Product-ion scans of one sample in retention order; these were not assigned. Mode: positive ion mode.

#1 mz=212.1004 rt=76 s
peakList = [(81.059, 6), (91.054, 6), (95.085, 11), (105.033, 34), (107.051, 5), (107.088, 5), (117.089, 5), (137.061, 5), (142.009, 6), (149.060, 100), (150.060, 27), (151.075, 5), (153.066, 5), (154.064, 5), (165.119, 6), (167.077, 6), (169.123, 5), (171.136, 6), (178.086, 5), (195.101, 5), (195.120, 5), (197.822, 5)]

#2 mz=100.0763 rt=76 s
peakList = [(99.037, 37), (100.013, 21), (100.037, 27), (100.075, 100), (100.110, 38)]

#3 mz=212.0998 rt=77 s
peakList = [(89.062, 8), (95.052, 7), (95.083, 8), (105.004, 7), (105.034, 25), (113.093, 8), (123.041, 7), (125.987, 8), (135.068, 8), (149.059, 100), (149.084, 11), (150.064, 15), (151.036, 8), (153.053, 8), (153.091, 8), (160.858, 8), (164.188, 8), (177.092, 12), (192.043, 9), (193.089, 9), (195.099, 8), (202.063, 8)]

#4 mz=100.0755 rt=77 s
peakList = [(100.075, 100), (100.110, 34)]

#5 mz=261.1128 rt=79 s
peakList = [(86.058, 73), (107.090, 73), (115.037, 69), (127.039, 64), (132.098, 77), (139.091, 61), (151.075, 64), (152.963, 67), (157.086, 71), (165.096, 67), (165.127, 75), (191.149, 70), (193.064, 61), (216.098, 93), (219.089, 90), (222.189, 100), (224.135, 63), (225.160, 77), (227.139, 98), (243.041, 72), (245.119, 67), (250.948, 71)]

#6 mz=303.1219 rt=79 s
peakList = [(98.060, 18), (105.033, 16), (122.054, 16), (137.061, 100), (138.065, 17), (142.967, 16), (149.066, 21), (162.078, 16), (165.094, 20), (167.074, 15), (178.062, 18), (178.994, 23), (181.064, 18), (183.124, 15), (192.123, 22), (197.017, 15), (209.087, 22), (209.112, 18), (213.084, 32), (241.086, 18), (246.066, 19), (267.159, 17)]

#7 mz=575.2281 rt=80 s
peakList = [(150.068, 22), (151.158, 35), (166.984, 25), (195.069, 26), (245.141, 26), (259.072, 22), (268.037, 28), (337.103, 75), (337.166, 25), (338.101, 27), (338.151, 34), (365.049, 26), (365.140, 100), (366.144, 28), (367.143, 29), (399.155, 29), (404.111, 26), (434.092, 21), (441.145, 33), (456.178, 25), (491.156, 27), (546.511, 21)]

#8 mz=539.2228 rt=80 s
peakList = [(207.096, 12), (225.105, 16), (263.910, 14), (281.074, 13), (311.126, 13), (316.029, 18), (323.101, 14), (335.139, 13), (335.973, 14), (337.106, 100), (338.104, 22), (338.869, 13), (354.080, 16), (355.143, 13), (365.129, 17), (383.178, 13), (386.156, 14), (389.013, 14), (427.113, 13), (439.181, 14), (445.264, 13), (500.149, 15)]

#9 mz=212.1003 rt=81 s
peakList = [(89.058, 7), (105.034, 20), (106.037, 7), (107.049, 6), (109.068, 6), (120.085, 8), (123.077, 6), (125.983, 6), (129.172, 6), (133.082, 7), (139.114, 5), (149.060, 100), (150.065, 17), (150.092, 9), (151.060, 7), (165.142, 6), (166.084, 6), (177.124, 5), (193.136, 5), (194.109, 8), (195.118, 8), (208.868, 5)]

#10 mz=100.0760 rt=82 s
peakList = [(98.983, 45), (100.043, 32), (100.075, 100)]

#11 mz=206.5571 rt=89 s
peakList = [(105.034, 46), (105.065, 34), (108.088, 57), (115.106, 43), (118.068, 35), (123.064, 54), (123.084, 41), (123.124, 48), (130.990, 42), (146.064, 38), (152.076, 51), (155.141, 36), (159.103, 39), (165.061, 32), (171.099, 44), (184.991, 43), (185.072, 82), (187.096, 100), (189.118, 39), (191.091, 60), (194.215, 42), (204.055, 50)]

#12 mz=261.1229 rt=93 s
peakList = [(122.065, 66), (127.072, 94), (131.079, 60), (137.101, 68), (139.077, 61), (145.100, 89), (167.104, 76), (168.117, 65), (172.102, 84), (177.159, 56), (183.992, 96), (204.075, 76), (207.130, 90), (209.084, 68), (209.115, 100), (221.970, 57), (226.148, 63), (228.204, 78), (239.974, 86), (242.137, 71), (250.074, 82), (251.034, 70)]

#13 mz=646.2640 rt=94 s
peakList = [(137.059, 8), (149.062, 100), (150.063, 14), (156.089, 10), (254.212, 9), (268.207, 11), (280.191, 9), (315.125, 37), (315.288, 9), (316.124, 13), (321.129, 9), (330.891, 9), (331.112, 11), (333.150, 12), (337.099, 29), (365.129, 11), (379.234, 11), (387.134, 9), (388.242, 9), (413.089, 10), (521.132, 9), (546.595, 10)]

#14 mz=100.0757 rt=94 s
peakList = [(81.072, 38), (88.027, 63), (100.074, 100)]

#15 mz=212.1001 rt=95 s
peakList = [(87.979, 9), (99.041, 8), (105.033, 33), (106.037, 14), (118.933, 7), (125.981, 6), (133.091, 7), (143.997, 6), (149.060, 100), (150.064, 29), (153.096, 7), (155.078, 6), (167.033, 6), (167.105, 6), (169.004, 8), (171.109, 6), (175.127, 6), (177.090, 7), (179.071, 8), (193.147, 6), (195.072, 7), (195.104, 15)]

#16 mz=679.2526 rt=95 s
peakList = [(160.994, 15), (185.083, 15), (200.974, 13), (219.030, 14), (219.127, 11), (225.103, 11), (313.898, 14), (332.897, 12), (337.102, 73), (337.153, 21), (338.097, 17), (339.403, 12), (365.035, 13), (365.134, 100), (365.224, 20), (366.136, 34), (367.147, 19), (461.026, 13), (481.119, 13), (520.115, 12), (525.114, 12), (619.156, 11)]

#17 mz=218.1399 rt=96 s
peakList = [(105.033, 79), (117.065, 52), (123.084, 44), (127.108, 54), (139.074, 45), (141.081, 57), (144.077, 48), (144.094, 45), (154.943, 48), (160.992, 61), (163.100, 50), (165.091, 57), (167.108, 43), (179.002, 76), (181.003, 46), (183.103, 100), (195.050, 73), (197.019, 67), (201.114, 76), (204.049, 56), (215.025, 86), (218.137, 67)]

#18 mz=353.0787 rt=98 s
peakList = [(101.057, 96), (106.064, 56), (129.057, 94), (151.036, 91), (153.982, 74), (154.051, 100), (154.086, 62), (183.103, 84), (194.096, 76), (197.118, 60), (219.013, 59), (220.067, 74), (221.083, 62), (233.064, 94), (239.080, 96), (295.212, 68), (334.202, 72), (334.878, 81), (335.227, 75), (351.012, 99), (351.143, 71), (351.217, 66)]

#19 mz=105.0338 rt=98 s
peakList = [(104.071, 10), (104.104, 34), (105.033, 100), (105.049, 22), (105.069, 62)]

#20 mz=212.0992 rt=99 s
peakList = [(76.930, 7), (85.028, 6), (95.089, 6), (99.041, 8), (105.036, 33), (106.037, 8), (113.046, 8), (119.085, 6), (125.059, 18), (127.028, 7), (149.060, 100), (150.064, 7), (151.068, 7), (155.072, 7), (167.069, 6), (169.088, 6), (172.102, 7), (179.104, 6), (183.143, 6), (193.120, 7), (195.064, 7), (195.116, 15)]

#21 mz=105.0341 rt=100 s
peakList = [(84.977, 32), (105.033, 100)]

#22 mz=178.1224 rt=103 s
peakList = [(91.058, 100), (95.085, 56), (97.995, 72), (117.053, 52), (119.044, 51), (120.098, 67), (125.077, 16), (133.064, 44), (139.018, 52), (142.120, 44), (144.106, 24), (147.046, 64), (150.044, 46), (157.004, 38), (159.006, 29), (160.050, 49), (160.075, 40), (161.050, 53)]

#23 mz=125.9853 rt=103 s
peakList = [(83.051, 39), (84.085, 59), (84.960, 100), (84.977, 54), (85.046, 13), (97.069, 57), (97.100, 55), (99.079, 25), (102.969, 40), (107.082, 46), (109.099, 48)]

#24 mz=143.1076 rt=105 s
peakList = [(96.969, 42), (97.063, 48), (97.105, 93), (103.118, 41), (107.078, 41), (113.095, 34), (118.968, 42), (125.064, 89), (125.097, 66), (125.991, 43), (126.052, 47), (127.095, 16), (129.948, 29), (143.106, 100)]

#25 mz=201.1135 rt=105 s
peakList = [(99.047, 58), (102.027, 53), (105.033, 49), (111.087, 46), (125.061, 63), (139.143, 57), (141.100, 58), (143.048, 56), (154.022, 46), (154.110, 47), (156.076, 50), (165.088, 46), (168.039, 59), (174.011, 54), (182.085, 54), (182.128, 46), (183.098, 100), (183.128, 46), (184.106, 49), (184.129, 76), (188.130, 61), (201.112, 75)]

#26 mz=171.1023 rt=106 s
peakList = [(80.903, 31), (88.951, 27), (95.048, 36), (95.085, 31), (96.055, 19), (99.049, 37), (99.077, 36), (109.068, 34), (113.097, 22), (125.095, 51), (126.088, 26), (130.007, 33), (130.997, 24), (147.073, 31), (153.096, 37), (153.122, 34), (154.083, 16), (155.057, 44), (155.105, 51), (159.066, 32), (162.998, 24), (171.100, 100)]

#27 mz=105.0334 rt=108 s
peakList = [(88.022, 27), (97.026, 20), (103.052, 22), (105.035, 100)]

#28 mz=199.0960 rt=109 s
peakList = [(86.060, 39), (91.054, 58), (93.068, 71), (99.043, 100), (105.063, 28), (114.089, 36), (141.091, 47), (143.917, 54), (152.133, 50), (153.093, 50), (155.021, 99), (158.963, 34), (165.102, 37), (174.961, 44), (176.068, 58), (176.966, 42), (179.005, 49), (180.979, 32), (181.102, 43), (182.085, 29), (183.057, 39), (183.103, 53)]

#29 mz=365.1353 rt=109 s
peakList = [(84.041, 14), (139.039, 17), (139.072, 13), (167.071, 38), (181.051, 13), (181.083, 15), (185.085, 34), (195.097, 13), (207.048, 13), (219.057, 13), (230.899, 15), (233.073, 14), (235.074, 17), (239.069, 14), (258.733, 12), (259.078, 14), (279.048, 16), (321.117, 16), (323.026, 15), (343.094, 15), (354.013, 16), (365.136, 100)]

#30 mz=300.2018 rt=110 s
peakList = [(111.114, 28), (123.049, 27), (133.084, 39), (137.062, 59), (155.141, 24), (160.098, 23), (177.116, 25), (179.852, 24), (183.105, 26), (207.179, 24), (223.050, 28), (233.070, 25), (244.111, 32), (248.147, 23), (257.251, 36), (259.072, 29), (267.159, 23), (268.076, 32), (272.091, 26), (277.081, 27), (283.169, 100), (285.136, 25)]

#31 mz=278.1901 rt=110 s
peakList = [(117.067, 31), (118.089, 38), (164.041, 37), (172.974, 33), (175.080, 27), (177.111, 27), (179.127, 28), (183.108, 26), (185.037, 28), (203.082, 30), (207.132, 50), (218.107, 27), (219.061, 28), (223.139, 37), (225.155, 40), (233.126, 36), (235.062, 29), (236.035, 29), (244.158, 26), (259.056, 37), (268.073, 65), (278.188, 100)]

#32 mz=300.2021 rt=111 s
peakList = [(115.046, 39), (133.083, 46), (137.062, 47), (138.969, 37), (153.089, 37), (177.013, 41), (178.957, 44), (185.134, 38), (197.073, 38), (205.121, 43), (215.105, 46), (237.023, 37), (242.109, 41), (250.942, 43), (259.069, 43), (265.141, 45), (267.164, 41), (268.078, 49), (277.072, 41), (277.098, 54), (281.004, 43), (283.182, 100)]

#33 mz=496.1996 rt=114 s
peakList = [(79.081, 11), (115.041, 14), (133.045, 15), (133.051, 11), (133.058, 15), (153.057, 26), (170.060, 12), (182.066, 13), (185.081, 100), (186.082, 17), (209.078, 25), (227.091, 12), (235.096, 11), (263.091, 13), (280.134, 11), (299.105, 14), (317.120, 19), (337.108, 19), (338.107, 14), (338.177, 11), (347.129, 13), (348.139, 12)]

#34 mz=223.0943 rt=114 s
peakList = [(80.946, 44), (93.974, 70), (95.064, 56), (99.047, 75), (127.878, 49), (135.085, 67), (139.074, 100), (139.119, 67), (141.959, 62), (148.174, 58), (149.025, 81), (149.095, 46), (159.969, 52), (163.118, 61), (173.060, 81), (176.038, 96), (177.058, 58), (193.061, 69), (201.053, 74), (205.130, 57), (207.028, 58), (207.128, 61)]

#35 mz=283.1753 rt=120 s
peakList = [(81.068, 52), (89.059, 100), (102.051, 56), (127.034, 58), (133.083, 73), (139.110, 57), (150.141, 54), (167.108, 57), (177.114, 52), (209.104, 77), (211.072, 54), (219.148, 58), (223.071, 54), (228.823, 55), (229.066, 58), (247.246, 58), (250.159, 58), (261.036, 59), (266.095, 67), (267.120, 50), (277.023, 54), (283.172, 98)]

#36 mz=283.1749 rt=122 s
peakList = [(95.050, 32), (125.095, 32), (133.086, 72), (137.055, 35), (142.089, 33), (151.114, 39), (161.096, 53), (161.143, 43), (165.076, 50), (187.078, 38), (195.166, 38), (197.056, 35), (199.032, 36), (222.142, 33), (237.075, 39), (249.082, 38), (253.087, 45), (255.091, 38), (265.135, 45), (266.188, 36), (273.049, 40), (283.172, 100)]

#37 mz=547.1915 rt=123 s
peakList = [(115.099, 8), (149.061, 7), (194.021, 8), (209.961, 8), (228.155, 9), (233.075, 31), (237.032, 9), (283.157, 8), (293.108, 7), (295.136, 8), (300.109, 9), (304.922, 7), (327.182, 8), (337.105, 100), (338.104, 33), (339.113, 10), (365.134, 10), (375.893, 9), (413.092, 7), (430.146, 9), (479.132, 9), (545.345, 17)]

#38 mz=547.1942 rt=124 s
peakList = [(79.053, 10), (95.085, 10), (109.062, 10), (125.061, 9), (132.099, 10), (149.061, 10), (163.075, 9), (179.117, 8), (191.042, 8), (203.145, 11), (214.101, 8), (232.176, 12), (233.076, 34), (249.132, 8), (281.024, 8), (322.698, 8), (337.105, 100), (337.157, 15), (338.110, 36), (339.113, 9), (365.144, 8), (545.170, 9)]

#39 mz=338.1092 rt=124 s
peakList = [(119.053, 22), (137.069, 21), (138.059, 22), (145.100, 19), (149.013, 17), (175.101, 24), (178.044, 19), (178.065, 19), (191.091, 17), (198.018, 21), (199.072, 21), (216.045, 19), (227.061, 21), (258.094, 20), (260.055, 20), (264.135, 20), (269.076, 18), (285.111, 18), (291.117, 22), (297.011, 23), (336.101, 20), (338.111, 100)]

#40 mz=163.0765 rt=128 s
peakList = [(105.038, 32), (109.062, 32), (116.951, 24), (117.076, 32), (119.087, 29), (121.048, 32), (137.098, 35), (139.157, 13), (158.007, 32), (163.074, 100)]

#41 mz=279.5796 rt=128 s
peakList = [(93.066, 45), (95.053, 48), (127.040, 52), (153.058, 45), (159.072, 86), (163.077, 48), (179.045, 47), (180.981, 48), (204.079, 51), (211.040, 48), (231.077, 48), (233.140, 55), (235.038, 45), (241.052, 48), (243.137, 50), (259.065, 64), (261.114, 51), (263.090, 70), (263.122, 58), (268.072, 100), (271.013, 57), (273.066, 65)]

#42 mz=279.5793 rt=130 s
peakList = [(97.858, 44), (99.088, 46), (106.078, 45), (115.074, 45), (141.091, 46), (153.057, 41), (159.003, 54), (170.992, 40), (181.044, 42), (182.995, 41), (189.041, 48), (191.075, 81), (193.114, 46), (205.093, 48), (218.108, 43), (222.068, 41), (233.134, 73), (243.153, 46), (261.147, 47), (268.070, 78), (277.066, 100), (277.089, 47)]

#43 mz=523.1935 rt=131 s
peakList = [(78.089, 5), (96.045, 5), (101.061, 5), (123.086, 5), (145.049, 5), (163.080, 6), (195.101, 7), (199.096, 6), (209.078, 12), (213.116, 5), (283.150, 5), (309.137, 5), (315.047, 5), (327.651, 5), (337.105, 100), (338.104, 18), (339.105, 8), (366.133, 5), (417.138, 5), (430.158, 6), (502.798, 5), (507.516, 8)]

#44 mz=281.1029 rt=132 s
peakList = [(81.043, 34), (105.041, 34), (127.037, 65), (128.049, 35), (133.071, 38), (167.012, 37), (170.058, 36), (175.158, 35), (185.082, 46), (189.057, 35), (192.060, 33), (214.051, 56), (219.068, 48), (223.061, 48), (230.056, 41), (232.063, 34), (253.070, 42), (259.066, 78), (263.090, 42), (265.140, 50), (268.067, 100), (277.078, 45)]

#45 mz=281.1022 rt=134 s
peakList = [(77.945, 56), (105.035, 59), (127.039, 52), (129.090, 52), (137.059, 53), (169.077, 71), (170.060, 53), (181.115, 53), (183.114, 53), (185.075, 66), (220.135, 62), (221.018, 53), (233.031, 59), (247.127, 77), (253.060, 58), (259.059, 59), (260.039, 54), (260.074, 61), (263.092, 100), (265.144, 78), (277.083, 60), (281.099, 64)]

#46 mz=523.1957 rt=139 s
peakList = [(97.031, 8), (127.052, 7), (161.055, 8), (164.094, 10), (167.072, 8), (169.159, 8), (195.107, 7), (209.087, 8), (223.091, 12), (227.136, 8), (245.141, 7), (271.077, 12), (309.081, 7), (336.272, 7), (337.105, 100), (338.108, 28), (339.136, 14), (341.130, 10), (342.174, 8), (391.192, 10), (413.945, 7), (453.218, 7)]

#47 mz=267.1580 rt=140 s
peakList = [(93.072, 50), (105.035, 48), (125.059, 46), (127.077, 43), (129.047, 44), (141.096, 45), (161.123, 56), (163.153, 50), (167.108, 53), (169.809, 56), (170.107, 47), (185.158, 59), (188.116, 43), (190.133, 51), (213.112, 45), (221.094, 52), (231.101, 54), (233.173, 75), (241.006, 43), (245.066, 48), (249.154, 43), (267.157, 100)]

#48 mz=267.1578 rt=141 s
peakList = [(99.015, 27), (112.084, 27), (118.089, 34), (127.086, 26), (129.054, 28), (149.127, 27), (167.107, 30), (176.112, 37), (180.006, 32), (185.077, 28), (198.964, 32), (200.020, 30), (203.108, 54), (210.091, 29), (210.134, 29), (217.075, 35), (231.147, 51), (249.113, 58), (251.071, 42), (254.082, 27), (261.047, 33), (267.156, 100)]

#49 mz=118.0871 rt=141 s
peakList = [(108.962, 23), (115.063, 24), (118.089, 100)]

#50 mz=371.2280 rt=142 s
peakList = [(89.057, 52), (93.074, 39), (99.045, 65), (113.061, 46), (130.091, 41), (132.098, 41), (133.085, 100), (139.082, 40), (161.124, 39), (167.105, 48), (177.107, 54), (193.089, 41), (194.010, 39), (207.137, 39), (208.142, 44), (269.109, 42), (290.117, 42), (336.195, 46), (356.069, 41), (369.197, 66), (369.232, 45), (371.226, 84)]

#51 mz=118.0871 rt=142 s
peakList = [(87.045, 34), (100.076, 25), (109.037, 30), (118.086, 100)]

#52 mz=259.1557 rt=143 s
peakList = [(101.061, 45), (131.104, 39), (135.076, 64), (137.068, 38), (143.079, 47), (149.097, 55), (151.074, 67), (153.093, 40), (155.112, 36), (159.081, 50), (165.056, 42), (169.088, 48), (178.179, 46), (181.118, 39), (205.095, 42), (205.100, 37), (219.054, 37), (221.112, 41), (223.133, 41), (225.155, 41), (243.128, 100), (259.156, 39)]

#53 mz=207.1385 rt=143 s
peakList = [(93.072, 41), (97.110, 41), (105.067, 44), (123.080, 71), (125.095, 49), (131.033, 47), (135.044, 47), (147.075, 42), (149.097, 72), (150.065, 37), (153.090, 34), (160.105, 42), (161.138, 40), (163.114, 34), (171.104, 63), (173.144, 44), (177.092, 37), (179.000, 35), (189.120, 70), (189.164, 61), (195.100, 38), (207.136, 100)]

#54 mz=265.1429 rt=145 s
peakList = [(111.042, 19), (146.108, 19), (147.078, 17), (159.080, 19), (159.122, 29), (165.099, 18), (168.091, 17), (173.013, 17), (173.089, 29), (175.110, 17), (176.112, 22), (181.080, 19), (187.021, 18), (188.113, 21), (228.170, 18), (231.117, 34), (247.143, 27), (247.174, 25), (249.120, 29), (253.082, 18), (254.862, 18), (265.141, 100)]

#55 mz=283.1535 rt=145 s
peakList = [(85.024, 18), (99.045, 17), (107.049, 21), (121.854, 16), (133.102, 17), (151.048, 26), (164.115, 16), (179.103, 17), (183.108, 21), (186.009, 19), (189.126, 16), (189.832, 16), (211.098, 16), (218.122, 25), (227.073, 29), (229.126, 16), (247.248, 16), (259.069, 18), (261.085, 17), (265.143, 41), (281.142, 22), (283.151, 100)]

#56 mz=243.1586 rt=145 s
peakList = [(97.069, 40), (98.972, 46), (99.043, 38), (101.058, 42), (107.084, 41), (109.103, 80), (113.061, 39), (121.099, 74), (123.081, 62), (125.096, 39), (143.110, 36), (144.106, 36), (153.099, 36), (161.153, 37), (179.103, 36), (189.085, 41), (189.134, 36), (207.139, 100), (220.123, 36), (225.151, 62), (241.080, 49), (243.157, 65)]

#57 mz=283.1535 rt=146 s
peakList = [(99.042, 36), (101.064, 29), (111.120, 23), (123.085, 19), (135.088, 20), (151.112, 21), (155.074, 19), (161.093, 38), (163.962, 24), (165.117, 21), (170.053, 22), (187.114, 26), (211.093, 25), (247.092, 20), (247.133, 45), (249.111, 20), (249.147, 26), (251.086, 51), (253.078, 21), (265.108, 22), (265.141, 62), (283.150, 100)]

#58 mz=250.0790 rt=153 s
peakList = [(121.073, 19), (139.075, 17), (139.117, 19), (145.055, 17), (149.094, 31), (150.100, 22), (155.035, 19), (158.062, 17), (167.107, 24), (176.041, 21), (176.123, 25), (177.143, 20), (184.059, 21), (185.121, 29), (201.099, 23), (207.025, 19), (213.112, 100), (230.106, 17), (230.921, 18), (231.122, 52), (238.102, 17), (241.077, 19)]

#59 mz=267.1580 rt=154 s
peakList = [(99.085, 16), (113.042, 18), (118.077, 16), (121.103, 24), (137.049, 16), (145.105, 17), (157.085, 31), (167.114, 15), (175.096, 19), (185.117, 22), (190.090, 19), (191.110, 21), (208.044, 19), (213.112, 38), (214.121, 36), (231.123, 100), (232.127, 21), (245.047, 16), (248.166, 16), (249.130, 22), (251.130, 21), (267.158, 69)]

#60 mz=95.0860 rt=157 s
peakList = [(93.066, 15), (95.087, 100)]

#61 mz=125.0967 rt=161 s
peakList = [(82.077, 16), (84.957, 7), (85.943, 24), (97.102, 18), (107.086, 16), (108.099, 14), (113.991, 24), (125.095, 100)]

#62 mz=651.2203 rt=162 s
peakList = [(123.044, 6), (179.908, 5), (181.046, 13), (236.993, 5), (239.930, 6), (253.123, 5), (325.138, 5), (336.258, 5), (337.105, 100), (337.156, 11), (337.239, 5), (338.109, 29), (352.052, 5), (353.015, 5), (353.199, 8), (358.192, 5), (365.136, 7), (367.169, 5), (381.091, 5), (383.203, 5), (395.213, 6), (566.200, 6)]

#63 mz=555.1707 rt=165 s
peakList = [(108.020, 7), (121.030, 8), (173.128, 6), (177.021, 7), (181.049, 100), (181.076, 8), (181.098, 8), (182.053, 11), (185.115, 7), (196.819, 7), (199.065, 12), (213.073, 9), (225.118, 6), (227.184, 6), (229.084, 7), (311.150, 8), (313.162, 8), (325.094, 11), (337.102, 14), (343.102, 22), (468.148, 7), (552.318, 8)]

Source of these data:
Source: Homo sapiens
Acquired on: maXis
Preparation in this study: Swab samples, reversed-phase C18 column, positive ion mode LC-MS on a maXis qTOF instrument.
Material: swab, eye
Method: C18 column, positive mode, maXis
Data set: Surferbiome Morocco
